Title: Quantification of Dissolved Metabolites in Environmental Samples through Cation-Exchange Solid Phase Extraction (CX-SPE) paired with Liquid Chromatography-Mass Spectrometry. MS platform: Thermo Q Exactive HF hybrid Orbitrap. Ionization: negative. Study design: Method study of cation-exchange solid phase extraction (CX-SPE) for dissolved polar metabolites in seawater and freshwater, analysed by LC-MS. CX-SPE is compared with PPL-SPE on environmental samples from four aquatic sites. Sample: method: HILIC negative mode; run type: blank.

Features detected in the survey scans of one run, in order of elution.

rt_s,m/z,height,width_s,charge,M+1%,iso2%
677,95.984,4.4e4,12,-,-,-
678,61.010,4.9e4,22,-,-,-
679,292.892,9.8e4,71,-,-,-
679,61.027,5.3e4,21,-,-,-
679,205.007,4.6e4,23,-,-,-
680,61.036,6.3e4,36,-,-,-
681,203.489,2.5e5,12,2,22,-
682,114.935,1.2e5,15,-,-,-
682,212.019,4.3e4,29,-,-,-
683,167.053,4.3e4,19,-,-,-
683,183.008,4.7e4,8,-,-,-
685,138.019,1.7e5,223,-,-,-
685,180.030,5.6e4,16,-,-,-
685,215.997,4.4e4,26,-,-,-
685,122.975,4.3e4,15,-,-,-
688,108.019,1.7e5,8,-,-,-
688,94.029,1.3e5,208,-,-,-
688,195.008,8.4e4,12,-,-,-
688,76.003,5.9e4,5,-,-,-
688,115.014,5.6e4,6,-,-,-
688,170.046,4.5e4,17,-,-,-
691,116.928,2.6e5,43,-,-,-
692,350.045,7.2e4,19,-,-,-
693,61.002,1.8e5,6,-,-,-
693,176.057,4.5e4,34,-,-,-
694,257.013,1.4e5,12,-,-,-
694,114.935,1.1e5,5,-,-,-
694,61.998,7.8e4,34,-,-,-
694,139.032,5.6e4,16,-,-,-
695,373.024,1.4e5,19,-,-,-
695,395.006,6.6e4,11,-,-,-
696,211.007,2.1e5,14,-,-,-
697,145.986,2.6e5,13,-,-,-
698,128.002,6.6e4,14,-,-,-
698,61.036,5.2e4,21,-,-,-
698,167.053,4.7e4,67,-,-,-
699,197.000,6.2e4,14,-,-,-
701,122.967,3.0e5,134,-,-,-
701,94.963,4.6e4,25,-,-,-
704,267.073,6.2e4,40,-,-,-
704,216.989,4.3e4,25,-,-,-
705,173.046,1.6e5,76,-,-,-
706,61.002,1.8e5,12,-,-,-
706,195.992,9.3e4,9,-,-,-
706,104.034,5.8e4,21,-,-,-
706,94.962,5.7e4,21,-,-,-
706,245.013,5.0e4,20,-,-,-
707,61.027,5.0e4,23,-,-,-
708,234.933,9.0e4,70,-,-,-
709,212.132,5.0e4,60,-,-,-
710,310.903,1.1e5,50,-,-,-
710,125.899,8.9e4,16,-,-,-
710,94.996,5.8e4,29,-,-,-
712,191.507,4.3e4,17,-,-,-
712,241.085,4.3e4,61,-,-,-
713,114.935,1.2e5,22,-,-,-
713,152.046,1.1e5,15,-,-,-
713,133.059,9.7e4,14,-,-,-
713,203.489,7.0e4,20,-,-,-
713,135.030,6.5e4,13,-,-,-
713,199.062,5.7e4,5,-,-,-
713,76.003,5.4e4,13,-,-,-
713,76.987,4.6e4,41,-,-,-
713,135.019,4.5e4,16,-,-,-
714,156.944,1.6e5,172,-,-,-
715,137.046,5.2e4,8,-,-,-
716,66.009,2.8e5,10,-,-,-
716,108.019,2.0e5,9,-,-,-
716,94.004,6.9e4,13,-,-,-
717,166.018,7.6e4,13,-,-,-
717,180.078,5.2e4,17,-,-,-
717,94.996,5.2e4,31,-,-,-
717,227.575,4.9e4,116,-,-,-
717,172.051,4.7e4,44,-,-,-
718,191.999,8.4e4,14,-,-,-
718,146.045,6.5e4,23,-,-,-
720,232.084,4.2e4,50,-,-,-
721,92.927,5.1e4,36,-,-,-
722,61.010,5.2e4,14,-,-,-
723,174.954,3.6e5,185,-,-,-
723,80.011,2.6e5,384,-,-,-
723,322.887,1.0e5,53,-,-,-
723,174.962,8.5e4,155,-,-,-
723,189.040,7.2e4,81,-,-,-
723,152.975,5.0e4,5,-,-,-
723,110.984,4.6e4,23,-,-,-
723,151.039,4.4e4,6,-,-,-
724,233.924,1.3e5,48,-,-,-
724,94.963,5.5e4,28,-,-,-
725,195.030,6.8e4,17,-,-,-
725,94.997,4.6e4,34,-,-,-
726,161.045,1.9e5,57,-,-,-
726,61.017,1.3e5,4,-,-,-
726,341.110,1.0e5,35,-,-,-
726,125.899,7.7e4,15,-,-,-
726,134.972,6.5e4,8,-,-,-
726,428.851,4.8e4,44,-,-,-
726,406.870,4.7e4,70,-,-,-
726,132.020,4.1e4,29,-,-,-
726,148.062,4.1e4,54,-,-,-
